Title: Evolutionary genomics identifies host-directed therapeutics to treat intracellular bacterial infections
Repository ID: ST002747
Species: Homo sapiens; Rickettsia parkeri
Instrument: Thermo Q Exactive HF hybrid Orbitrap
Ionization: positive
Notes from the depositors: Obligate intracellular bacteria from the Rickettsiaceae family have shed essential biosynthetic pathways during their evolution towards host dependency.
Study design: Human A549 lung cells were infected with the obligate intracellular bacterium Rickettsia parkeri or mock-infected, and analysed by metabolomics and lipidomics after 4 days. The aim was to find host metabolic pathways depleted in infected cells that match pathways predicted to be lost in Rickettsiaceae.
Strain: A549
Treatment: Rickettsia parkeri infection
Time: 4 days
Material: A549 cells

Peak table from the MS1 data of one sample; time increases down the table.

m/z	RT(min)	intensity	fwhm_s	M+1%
1121.0188	11.85	1.6e6	10	76
619.6024	11.85	1.2e6	6	45
1000.9642	11.86	2.9e6	7	79
921.8237	11.86	2.1e6	6	73
776.7278	11.87	1.9e6	4	61
1076.9966	11.87	8.9e5	3	73
1018.9177	11.88	6.3e6	4	91
852.8372	11.89	1.2e6	4	61
1088.9567	11.89	6.3e6	6	86
1024.9255	11.89	5.9e6	8	87
1114.9725	11.89	1.7e6	7	87
1026.9815	11.89	1.4e6	5	-
482.4054	11.89	1.0e6	86	-
480.2805	11.89	9.4e5	17	-
991.8665	11.90	8.9e6	6	-
802.7435	11.90	1.3e6	4	-
1049.9286	11.91	1.0e6	9	-
968.9004	11.92	7.3e6	8	59
878.8547	11.92	3.8e6	5	57
1083.0048	11.92	9.4e6	7	83
965.8513	11.92	7.2e6	6	56
246.7309	11.92	3.8e6	4	23
904.8719	11.92	3.6e6	6	78
246.9817	11.92	2.6e6	4	-
1050.9391	11.92	2.3e6	8	81
687.6284	11.92	2.0e6	4	57
603.5349	11.92	1.2e6	4	-
1007.8405	11.92	1.1e6	6	82
575.5035	11.92	1.0e6	6	-
1097.0204	11.93	9.0e6	7	85
1016.9540	11.93	6.7e6	5	55
246.7227	11.93	4.0e6	5	27
301.7920	11.93	3.8e6	6	-
240.2269	11.93	2.9e6	4	26
240.2189	11.93	2.8e6	5	20
246.9735	11.93	2.8e6	5	-
240.4697	11.93	1.9e6	4	-
931.8897	11.93	1.6e6	6	-
986.3531	11.93	1.3e6	2	68
253.2265	11.93	1.2e6	7	33
253.4775	11.93	9.6e5	5	-
960.3615	11.93	9.0e5	4	61
664.4576	11.94	1.9e6	51	-
240.4776	11.94	1.8e6	4	-
1076.9563	11.94	1.4e6	5	-
253.2349	11.94	1.1e6	5	43
253.4855	11.94	9.0e5	4	-
992.8641	11.95	5.1e6	4	30
1017.8828	11.95	3.4e6	7	50
301.7986	11.95	1.7e6	4	-
1018.9713	11.95	6.4e6	5	78
1004.9575	11.95	6.3e6	4	66
930.8868	11.95	2.4e6	7	-
908.8638	11.95	1.7e6	4	66
939.8362	11.96	1.5e6	5	71
957.9052	11.96	9.1e5	6	-
1006.9159	11.97	1.4e6	4	-
967.8543	11.97	1.3e6	4	-
752.5655	11.98	1.4e6	54	-
1007.9203	11.98	1.5e6	4	-
1123.0364	11.99	3.3e6	6	79
1109.0208	11.99	2.8e6	5	84
666.6877	11.99	1.9e6	38	-
1149.0509	11.99	1.7e6	5	67
1043.8989	11.99	1.5e6	4	-
1044.9301	12.00	1.8e6	3	88
956.9019	12.00	1.3e6	8	-
1135.0367	12.00	1.3e6	5	81
645.6181	12.00	9.4e5	4	53
765.5781	12.01	4.7e6	72	33
563.5400	12.01	2.6e6	4	40
1005.8831	12.01	1.5e6	4	60
1090.9699	12.01	9.3e6	4	68
1018.9175	12.01	7.7e6	3	66
1002.9807	12.01	5.3e6	4	88
962.9487	12.01	5.3e6	3	73
988.9649	12.01	5.0e6	2	90
923.8398	12.01	2.7e6	4	67
897.8246	12.01	2.2e6	3	64
901.8582	12.01	1.5e6	3	91
979.8674	12.01	1.4e6	4	65
866.8542	12.02	6.1e6	3	54
976.9649	12.02	4.9e6	3	84
619.6029	12.02	3.3e6	4	45
1028.9960	12.02	2.7e6	4	88
992.9025	12.02	2.1e6	3	-
593.5861	12.02	1.7e6	3	52
565.5676	12.02	1.7e6	28	-
875.8425	12.02	1.7e6	3	57
591.5717	12.02	1.2e6	4	51
647.6337	12.02	1.1e6	4	43
949.8549	12.02	1.0e6	4	-
970.9166	12.03	1.1e7	6	64
1116.9860	12.03	3.8e6	4	85
1046.9462	12.03	8.7e6	4	77
1539.4540	12.03	2.8e6	3	105
1025.8853	12.03	1.8e6	3	-
1052.9574	12.04	5.2e6	5	73
778.7439	12.04	5.1e6	3	64
1513.4381	12.04	4.6e6	3	122
1105.0302	12.04	3.2e6	3	65
752.7292	12.04	1.6e6	3	-
1079.9688	12.04	1.1e6	6	-
1487.4232	12.05	2.3e6	3	138
438.3792	12.05	1.1e6	70	-
664.5878	12.05	9.9e5	61	-
1019.8984	12.06	6.0e6	4	-
640.5876	12.06	1.0e6	68	-
993.8832	12.06	5.1e6	4	-
253.7307	12.06	3.6e6	4	26
253.9814	12.06	2.6e6	4	-
247.2352	12.06	2.5e6	4	25
253.7393	12.06	2.4e6	3	30
253.9900	12.06	1.8e6	3	-
1016.0714	12.06	1.8e6	4	-
1015.8209	12.06	1.6e6	3	-
1015.8450	12.06	1.5e6	2	-
603.5352	12.06	1.4e6	4	39
488.4061	12.06	1.1e6	5	-
778.5902	12.06	1.0e6	21	69
1111.0362	12.07	5.9e6	5	75
1125.0524	12.07	5.1e6	6	76
932.9032	12.07	4.7e6	4	57
751.5624	12.07	4.7e6	60	-
247.2270	12.07	4.1e6	4	25
247.4778	12.07	2.6e6	4	-
906.8854	12.07	2.3e6	4	80
958.9193	12.07	2.1e6	4	85
247.4861	12.07	1.7e6	4	-
1078.9656	12.07	1.5e6	6	-
715.6602	12.07	1.3e6	4	-
1241.0237	12.07	1.3e6	3	111
1047.0041	12.08	1.2e7	3	69
1032.9876	12.08	1.1e7	3	66
301.7954	12.08	3.0e6	8	-
936.8959	12.08	2.2e6	3	64
624.6410	12.08	1.8e6	59	-
689.6458	12.08	1.6e6	2	43
240.7235	12.08	1.0e6	3	-
478.3896	12.09	1.5e6	53	-
612.5568	12.09	1.4e6	49	-
996.9311	12.09	9.6e6	10	67
750.5592	12.09	8.6e6	62	-
1034.9463	12.09	2.8e6	4	87
967.8686	12.09	2.2e6	3	-
1151.0675	12.09	1.9e6	5	79
1092.9858	12.10	1.1e7	4	76
764.5747	12.10	9.0e6	83	-
436.2544	12.10	2.0e6	83	-
1137.0530	12.10	1.8e6	5	90
1118.9987	12.11	4.5e6	4	77
1008.9348	12.11	3.3e6	3	79
1054.9719	12.12	5.3e6	5	83
1018.0006	12.12	4.4e6	2	-
1057.0339	12.12	3.4e6	3	84
563.5406	12.12	1.3e6	3	44
984.9342	12.12	1.2e6	5	73
639.6596	12.12	1.0e6	15	-
673.6495	12.12	1.0e6	3	-
1031.0120	12.12	6.9e6	3	78
991.9847	12.12	2.5e6	2	-
951.8712	12.12	2.3e6	3	62
675.6651	12.12	1.8e6	3	62
647.6342	12.12	1.6e6	3	57
1145.0167	12.12	1.2e6	4	76
535.5091	12.12	1.2e6	3	45
1007.8969	12.12	9.4e5	3	-
1281.0526	12.13	7.2e6	3	94
1004.9972	12.13	2.8e6	3	91
1074.9760	12.13	2.3e6	5	94
894.8855	12.13	2.1e6	2	52
1080.9811	12.13	1.7e6	4	89
1351.1319	12.13	1.5e6	3	86
929.8896	12.13	1.5e6	4	77
1365.1464	12.13	1.4e6	2	90
925.8561	12.13	1.2e6	3	68
903.8728	12.13	1.0e6	4	58
1010.9483	12.14	1.9e6	6	72
638.6563	12.14	1.8e6	61	-
537.5366	12.14	1.8e6	33	-
1133.0599	12.14	1.5e6	4	87
638.5724	12.14	1.2e6	68	-
1063.9791	12.14	1.0e6	5	-
327.0081	12.14	9.2e5	63	-
1113.0519	12.15	9.7e6	3	85
1139.0669	12.15	2.4e6	4	82
848.7704	12.15	1.2e6	20	65
1083.0452	12.15	1.1e6	3	-
1027.9027	12.15	9.6e5	3	-
998.9470	12.15	1.1e7	5	67
1127.0672	12.15	9.9e6	4	79
986.9524	12.15	2.6e6	4	61
1153.0826	12.15	2.6e6	4	79
1107.0471	12.15	2.6e6	3	70
254.4853	12.15	1.1e6	3	-
260.7383	12.15	1.0e6	3	35
1095.0001	12.16	9.2e6	4	88
960.9346	12.16	6.3e6	3	65
876.8018	12.16	3.9e6	21	65
1021.9148	12.16	3.5e6	2	-
1093.0271	12.16	1.9e6	2	74
902.8175	12.16	1.7e6	9	55
254.2344	12.16	1.6e6	3	26
874.7859	12.16	1.4e6	17	-
254.2430	12.16	1.3e6	3	30
1569.5013	12.16	1.2e6	2	120
254.4938	12.16	9.6e5	3	-
1165.0808	12.16	9.3e5	6	82
1543.4846	12.17	9.4e6	2	112
1075.0355	12.17	9.4e6	3	76
1061.0194	12.17	8.9e6	3	78
780.7596	12.17	4.0e6	2	62
934.9176	12.17	3.4e6	3	70
995.8984	12.17	1.6e6	3	-
418.2802	12.17	1.1e6	47	-
1413.2455	12.17	1.0e6	4	103
806.7749	12.17	9.4e5	3	59
1062.9729	12.17	9.3e5	4	-
1121.0136	12.18	5.4e6	3	79
1012.9652	12.18	2.4e6	4	65
1036.9621	12.18	2.2e6	7	91
1147.0284	12.18	1.7e6	4	64
850.7860	12.18	1.6e6	17	-
475.4149	12.18	1.0e6	25	-
548.5042	12.18	1.0e7	20	36
1056.9858	12.18	7.4e6	3	83
1082.9985	12.18	2.5e6	3	82
338.3417	12.18	1.5e6	21	-
610.5412	12.18	1.3e6	63	-
1110.0673	12.18	1.2e6	4	-
225.2094	12.18	1.1e6	34	-
400.2977	12.18	9.1e5	45	-
1030.9697	12.19	1.1e7	3	73
1045.0282	12.19	7.1e6	2	76
1076.9940	12.19	4.3e6	5	87
979.9017	12.19	2.2e6	2	73
1085.0641	12.19	2.2e6	3	95
563.5402	12.19	2.1e6	3	45
675.6651	12.19	2.0e6	3	57
391.2844	12.19	1.7e6	47	28
957.9210	12.19	1.4e6	3	-
701.6811	12.19	1.3e6	3	41
652.6721	12.19	1.3e6	62	-
978.9602	12.19	1.1e6	2	-
689.6446	12.19	9.3e5	4	-
1064.9919	12.19	9.0e5	7	91
1059.0459	12.20	8.5e6	3	79
1004.9538	12.20	5.2e6	3	74
1020.0168	12.20	2.9e6	2	42
953.8875	12.20	1.2e6	3	55
931.9057	12.20	1.0e6	3	-
329.0052	12.20	9.1e5	46	-
1033.0274	12.21	4.6e6	4	81
922.9169	12.21	2.3e6	3	73
1263.1879	12.21	1.6e6	2	107
1135.0732	12.21	1.2e6	7	93
1141.0834	12.21	4.0e6	3	85
1123.0281	12.21	3.2e6	5	83
1181.1151	12.21	1.8e6	3	84
1167.0984	12.21	1.6e6	4	88
1111.0729	12.21	1.4e6	4	77
1467.2912	12.21	9.3e5	4	89
1052.9915	12.22	8.0e6	5	61
1129.0831	12.22	4.6e6	3	71
1155.0987	12.22	3.9e6	3	85
988.9673	12.22	3.8e6	3	78
1115.0670	12.22	3.8e6	4	85
1014.9825	12.22	1.7e6	5	74
1247.0877	12.22	1.2e6	3	80
1273.1029	12.22	1.0e6	3	88
962.9498	12.23	3.3e6	3	69
1079.0074	12.23	3.0e6	6	71
1090.0555	12.23	1.8e6	3	40
1149.0435	12.23	9.6e5	3	103
1104.0713	12.24	1.8e6	2	31
1469.3043	12.24	9.0e5	4	82
1085.0143	12.24	2.6e6	3	88
1040.9961	12.24	1.1e6	4	87
1074.0651	12.25	2.4e6	2	-
1058.9979	12.25	1.9e6	2	71
1007.9336	12.25	1.1e6	3	54
1028.9933	12.26	7.6e6	4	73
1087.0779	12.26	3.6e6	3	89
1113.0896	12.26	1.2e6	3	81
981.9186	12.26	9.8e5	3	76
1209.1478	12.26	9.6e5	3	87
703.6965	12.26	9.5e5	2	-
1125.0495	12.27	7.2e6	3	83
1047.0456	12.27	4.3e6	2	75
1061.0599	12.27	4.3e6	3	81
1055.0079	12.27	4.3e6	4	69
1183.1306	12.27	3.0e6	3	81
1169.1151	12.27	2.9e6	3	83
951.9517	12.27	2.0e6	3	34
1081.0226	12.27	1.6e6	5	67
1195.1310	12.27	9.3e5	3	95
1073.0171	12.27	8.8e6	3	78
1331.2509	12.27	6.0e6	2	99
1143.0953	12.27	1.7e6	6	80
1016.9988	12.27	1.1e6	3	91
1157.1141	12.28	1.9e6	3	80
990.9820	12.28	1.1e6	3	67
1113.0484	12.29	1.1e6	2	73
1031.0105	12.30	4.6e6	3	71
1057.0237	12.30	1.9e6	5	69
492.4053	12.30	1.1e6	48	-
1127.0661	12.31	5.8e6	3	82
1005.9990	12.31	2.0e6	2	37
1211.1626	12.31	1.4e6	3	75
1115.1102	12.31	1.2e6	2	88
1197.1468	12.31	1.1e6	3	85
1153.0809	12.31	1.1e6	3	75
1102.0526	12.32	2.8e6	2	41
1399.3146	12.33	2.9e6	2	118
230.1753	12.52	9.6e5	43	-
228.1052	12.57	1.8e6	33	-
235.2382	12.71	9.6e5	39	15
353.1574	12.73	1.4e6	4	17
397.1838	12.73	1.0e6	5	22
226.9518	12.73	1.6e6	3	-
430.9144	12.74	1.2e6	2	-
242.1210	12.75	9.6e5	3	10
245.2704	12.75	9.2e5	2	15
